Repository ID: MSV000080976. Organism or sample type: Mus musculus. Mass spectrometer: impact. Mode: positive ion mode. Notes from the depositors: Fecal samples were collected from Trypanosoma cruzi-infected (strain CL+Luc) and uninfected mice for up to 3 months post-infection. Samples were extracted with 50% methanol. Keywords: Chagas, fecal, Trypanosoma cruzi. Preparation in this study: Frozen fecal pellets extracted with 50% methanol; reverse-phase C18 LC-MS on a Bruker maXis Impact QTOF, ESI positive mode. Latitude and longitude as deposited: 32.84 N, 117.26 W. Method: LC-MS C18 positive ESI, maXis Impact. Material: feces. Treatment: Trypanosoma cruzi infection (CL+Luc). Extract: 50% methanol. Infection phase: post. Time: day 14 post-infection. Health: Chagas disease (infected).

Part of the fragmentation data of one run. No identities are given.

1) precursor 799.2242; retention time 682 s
117.097;57
151.089;55
313.198;35
380.247;40
380.748;32
389.249;51
409.269;38
409.774;41
438.288;58
438.788;51
447.295;47
461.287;33
467.304;68
468.302;34
496.331;41
496.829;52
525.353;53
577.375;40
679.458;30
686.808;32
687.473;46
720.826;32
721.154;100
721.492;60
735.511;82
735.832;56
736.166;50
737.499;30
750.511;49
750.837;33
784.527;42
795.545;47

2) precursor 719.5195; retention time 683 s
117.095;63
380.252;52
389.246;54
402.260;71
409.267;54
431.284;90
438.287;78
447.291;47
460.306;59
489.318;61
496.331;51
505.334;44
518.344;49
518.840;44
621.414;64
665.439;45
703.222;44
703.469;47
716.156;48
716.488;100
716.814;45
717.150;48
717.236;69
717.487;69
717.981;47

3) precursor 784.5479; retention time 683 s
359.225;27
380.254;32
417.270;32
424.270;29
447.301;29
467.312;42
505.331;24
511.342;27
547.365;26
563.378;31
686.801;39
687.137;24
687.471;33
706.137;41
706.485;34
706.820;38
721.164;77
721.495;46
735.499;97
735.824;58
736.178;100
736.516;33
736.840;26
744.001;27
764.859;25
765.182;52
765.515;36
769.864;34
781.516;28

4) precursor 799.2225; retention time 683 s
99.084;77
175.135;48
186.127;49
331.213;45
389.255;36
409.267;52
432.771;60
433.271;38
438.288;92
447.293;50
460.306;36
461.797;48
467.303;67
496.342;60
519.343;36
525.351;42
548.353;35
555.369;57
583.392;67
641.428;38
706.164;35
706.481;56
720.827;44
721.160;100
721.502;71
735.847;56
736.163;51
737.516;36
784.207;45
784.530;54
795.547;71

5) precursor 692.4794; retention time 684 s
431.290;16
438.284;18
447.293;17
525.352;22
621.406;24
663.433;17
674.451;58
674.697;100
674.950;37
675.202;48
679.459;15
688.817;34
688.972;25
689.140;17
689.209;40
689.474;44
690.203;14
690.468;24

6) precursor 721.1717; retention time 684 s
373.237;69
375.235;47
380.246;47
389.252;47
402.259;47
409.270;73
431.279;60
433.278;45
438.289;74
438.790;51
447.293;89
460.302;68
467.312;100
489.326;70
489.826;47
491.321;53
496.330;71
505.327;55
518.346;58
547.362;51
621.416;49
665.441;63
679.457;70

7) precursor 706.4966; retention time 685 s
117.095;16
380.247;31
389.251;18
409.270;30
409.773;16
438.289;26
438.790;12
447.292;20
467.308;17
496.329;25
505.336;20
525.353;15
554.376;15
621.413;18
679.459;31
680.463;12
686.802;75
687.134;73
687.474;31
687.804;17
702.973;52
703.226;100
703.477;91
703.724;60
703.972;21
704.227;13

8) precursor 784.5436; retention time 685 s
117.095;1
157.105;1
342.224;1
409.274;1
410.271;1
417.269;1
438.286;1
439.285;1
496.333;1
497.318;1
505.332;1
526.342;1
555.358;1
555.846;1
621.419;1
706.142;1
706.488;1
720.831;1
721.164;1
721.499;1
735.498;2
735.832;2
736.168;2
736.507;1
737.499;1
764.857;1
769.517;1
769.849;1
783.030;1
784.533;100

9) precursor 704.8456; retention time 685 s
117.094;9
371.241;9
380.247;11
389.251;12
409.270;16
409.772;10
438.289;19
438.791;12
447.294;20
467.310;17
496.330;17
505.333;16
525.351;11
554.369;11
563.375;14
583.386;9
621.417;10
679.459;14
685.701;10
686.805;21
687.137;27
687.470;13
701.480;31
701.812;56
702.148;31
702.479;20
702.971;46
703.225;100

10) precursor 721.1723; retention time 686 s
117.095;68
373.241;57
375.234;54
389.251;52
402.258;73
409.268;62
431.275;55
433.278;68
438.288;70
447.294;57
460.301;66
467.310;100
489.324;70
489.828;60
496.327;63
518.341;75
621.415;63
665.447;59
679.456;85
706.145;56

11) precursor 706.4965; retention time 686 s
117.094;24
175.137;19
186.128;23
313.200;22
380.249;37
389.252;35
409.267;41
438.290;43
438.790;27
447.294;36
467.311;48
467.814;22
496.330;32
496.830;23
505.334;36
525.349;37
525.853;27
554.366;30
563.378;39
621.419;28
679.462;29
686.804;51
687.134;42
687.474;30
702.973;52
703.226;83
703.476;100
703.719;58
703.969;31

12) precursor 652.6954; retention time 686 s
417.266;1
446.790;1
518.341;1
584.398;1
598.891;1
649.430;3
650.405;1
651.168;1
652.687;100

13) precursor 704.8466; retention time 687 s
117.094;19
175.135;11
351.229;13
380.246;22
389.250;27
409.268;27
438.291;44
438.792;16
447.292;32
467.310;29
467.812;18
496.329;27
496.831;18
505.333;32
525.348;27
554.370;12
563.376;12
621.419;27
622.430;12
679.458;20
686.802;22
687.134;14
701.480;31
701.808;41
702.152;23
702.476;22
702.976;57
703.222;100

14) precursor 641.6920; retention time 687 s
447.288;48
540.371;40
554.369;42
638.164;100
638.426;54
638.677;85
639.087;46

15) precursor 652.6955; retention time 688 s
407.265;42
410.269;69
432.266;41
433.273;43
438.292;40
649.182;55
649.434;100
650.418;50

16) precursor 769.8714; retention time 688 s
226.954;36
389.254;30
409.269;38
417.260;27
431.283;26
447.294;29
463.288;19
467.313;22
475.307;44
496.338;21
504.337;26
562.366;27
562.878;21
591.385;19
621.417;32
679.458;20
706.152;68
706.480;41
706.820;66
707.154;21
720.827;81
721.157;77
721.495;100
721.835;44
722.153;21
750.178;28
750.512;31
766.520;22
767.510;20

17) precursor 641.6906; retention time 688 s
226.950;53
366.237;66
391.239;59
638.423;100
638.681;65

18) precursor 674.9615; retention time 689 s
99.084;60
389.247;71
409.263;100
447.291;67
554.367;64
663.441;60
672.467;65
673.440;64

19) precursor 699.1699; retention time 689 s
117.095;30
157.108;24
175.137;34
186.128;31
233.178;23
313.201;28
342.225;23
351.226;37
351.724;24
371.245;31
380.247;47
380.748;28
389.251;61
400.264;25
409.269;98
409.769;47
438.289;98
438.790;43
439.287;21
447.292;70
466.301;20
467.310;100
467.811;49
496.329;86
496.832;40
497.337;19
505.336;36
525.350;47
525.856;39
554.375;49
563.376;25
583.391;29
583.897;22
621.416;30
679.460;38
681.467;22

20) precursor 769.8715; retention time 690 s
226.953;46
347.212;34
380.243;29
388.249;52
402.258;31
409.272;42
446.287;54
447.299;38
475.307;50
496.337;34
504.335;29
533.349;28
562.373;33
583.895;26
591.396;26
598.400;30
679.457;31
706.152;92
706.481;100
706.819;76
707.151;42
720.825;71
721.160;68
721.492;89
722.494;34
755.173;27
767.530;56
768.269;25

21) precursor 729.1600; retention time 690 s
706.151;85
706.485;100
706.820;69
707.153;35
707.489;14
707.821;8
710.975;3
711.227;4
711.477;3
711.726;2
725.495;4
725.823;2
726.154;3
726.487;3

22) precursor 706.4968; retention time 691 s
117.095;51
380.248;66
389.250;69
409.268;81
438.289;100
438.791;61
447.292;73
467.311;96
467.816;43
496.329;83
496.835;47
505.336;67
525.350;66
554.374;58
563.379;50
621.419;74
679.458;87
703.226;56
703.476;60

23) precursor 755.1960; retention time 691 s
117.095;18
132.107;15
186.127;18
233.175;9
389.245;10
395.249;17
409.268;16
424.282;12
438.289;12
447.296;13
453.291;15
467.307;17
496.328;9
518.855;11
627.911;10
679.456;10
706.149;57
706.484;100
706.820;69
707.153;32
707.494;18
735.497;24
735.756;10
735.830;31
736.177;12
736.511;10
737.500;19
740.504;10
751.500;19

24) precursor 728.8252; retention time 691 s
706.150;88
706.485;100
706.708;2
706.819;67
707.152;37
707.486;18
707.825;4
711.230;3
711.470;3
724.990;2
725.159;4
725.244;2
725.492;5
725.829;4
726.158;3
726.487;3

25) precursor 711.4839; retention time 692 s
117.096;6
175.135;4
179.116;4
380.243;4
402.256;6
431.280;6
433.279;4
438.291;5
447.293;4
460.302;7
467.308;5
489.825;4
491.312;4
496.338;4
496.830;5
518.351;4
525.358;4
547.365;4
686.800;6
687.133;5
687.466;6
691.966;9
692.216;9
692.465;5
692.716;4
706.490;8
706.818;6
707.149;12
707.484;37
707.823;100
708.159;44
708.487;16
709.491;13
709.734;23
711.475;56

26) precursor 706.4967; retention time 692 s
117.095;51
351.226;41
380.247;65
389.252;66
409.269;78
409.767;42
438.290;100
438.789;55
447.293;80
467.310;95
467.813;45
496.330;67
505.334;65
525.350;63
563.379;44
621.418;62
679.459;78
703.223;51
703.471;48

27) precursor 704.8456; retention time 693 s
117.095;42
175.136;33
186.128;34
313.200;48
351.227;41
380.247;64
389.253;58
409.268;91
438.290;100
438.793;49
447.292;80
467.309;83
467.810;53
496.332;84
496.831;40
505.336;74
525.352;67
554.369;39
554.868;38
563.377;59
583.395;34
621.418;74
679.459;98
680.457;46
689.214;37
689.460;34
702.975;46
703.230;63

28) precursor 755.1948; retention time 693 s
117.094;16
175.139;14
226.956;12
366.232;15
380.244;13
389.251;15
395.255;18
409.267;12
424.274;19
424.774;12
438.292;20
438.793;18
453.297;28
453.794;12
467.807;11
482.312;17
496.829;14
525.347;16
535.343;21
554.378;19
569.377;12
569.874;11
679.457;13
706.150;74
706.487;100
706.820;78
707.150;34
709.470;16
710.964;12
735.506;15
735.822;16
737.503;12
753.520;16

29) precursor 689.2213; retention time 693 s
108.087;5
175.137;8
186.125;7
233.176;6
374.228;5
377.222;6
389.249;5
447.295;6
463.304;5
483.310;5
490.312;6
504.333;7
505.333;5
606.390;5
621.404;6
670.201;6
670.454;7
685.703;15
685.958;15
686.143;6
686.204;5
686.711;6
686.804;89
686.938;8
687.065;10
687.139;100
687.471;70

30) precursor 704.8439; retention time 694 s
117.094;38
313.200;26
351.225;42
380.247;63
389.253;62
409.268;57
409.772;38
438.289;100
438.792;36
447.293;75
467.311;79
467.813;46
496.329;53
496.832;34
505.337;52
525.352;57
525.855;36
554.375;44
563.377;33
583.392;28
621.417;41
679.460;71
688.953;26
689.206;45
702.972;37
703.225;49
